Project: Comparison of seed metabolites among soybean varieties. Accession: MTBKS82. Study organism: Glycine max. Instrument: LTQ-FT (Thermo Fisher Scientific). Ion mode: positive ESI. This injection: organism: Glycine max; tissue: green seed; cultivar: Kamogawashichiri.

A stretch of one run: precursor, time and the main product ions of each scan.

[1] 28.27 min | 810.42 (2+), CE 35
666.12 33
680.13 98
680.97 29
722.71 29
736.38 100
737.09 99
788.07 27
793.09 13
793.95 9
1065.50 15
1164.56 32
1165.64 23
1221.56 13
1222.55 12

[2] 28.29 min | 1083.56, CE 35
419.28 37
437.37 60
455.30 23
563.37 10
581.13 48
595.33 61
599.04 19
613.11 10
631.12 22
739.24 68
744.86 7
757.05 21
775.10 23
937.04 100

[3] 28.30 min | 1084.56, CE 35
419.39 29
437.28 64
455.34 28
581.15 51
595.25 46
599.06 26
613.32 15
631.21 23
739.16 65
756.89 32
775.07 26
936.57 15
937.19 100
938.20 23

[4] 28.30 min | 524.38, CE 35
184.15 46
506.44 100
507.43 23

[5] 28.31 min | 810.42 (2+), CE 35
665.87 8
666.57 11
680.11 65
681.24 10
722.65 14
736.68 100
737.59 23
788.17 16
793.55 6
1065.49 8
1164.61 20
1165.61 11
1221.57 9
1222.64 6

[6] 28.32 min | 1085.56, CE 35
419.36 19
437.41 46
581.16 39
582.20 20
595.26 32
596.27 25
599.14 35
631.17 18
739.20 64
740.22 21
757.03 27
775.15 27
937.05 100
938.17 59

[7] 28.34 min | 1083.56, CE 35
419.38 23
437.33 55
455.29 25
577.28 7
581.20 50
595.34 48
599.17 23
613.19 11
630.97 17
739.21 70
745.08 12
756.90 20
775.10 16
937.03 100

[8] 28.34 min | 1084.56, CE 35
419.48 23
437.27 57
455.26 23
581.18 43
595.22 31
599.11 26
631.05 14
739.09 53
740.12 22
745.12 14
757.01 30
775.04 34
937.15 100
938.03 23

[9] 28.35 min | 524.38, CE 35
184.07 41
506.46 100
507.44 24

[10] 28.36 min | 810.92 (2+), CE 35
666.12 21
680.12 69
681.09 9
722.41 9
723.20 8
736.65 100
737.57 21
788.13 13
793.20 8
1065.51 9
1164.62 19
1165.60 11
1221.63 9
1222.67 7

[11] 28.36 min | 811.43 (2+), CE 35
666.19 15
679.84 27
680.55 37
722.66 14
727.84 6
736.64 100
737.60 21
787.91 10
788.67 9
793.61 7
1065.56 9
1164.60 19
1165.60 9
1221.63 9

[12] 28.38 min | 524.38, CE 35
184.19 42
506.42 100
507.43 25
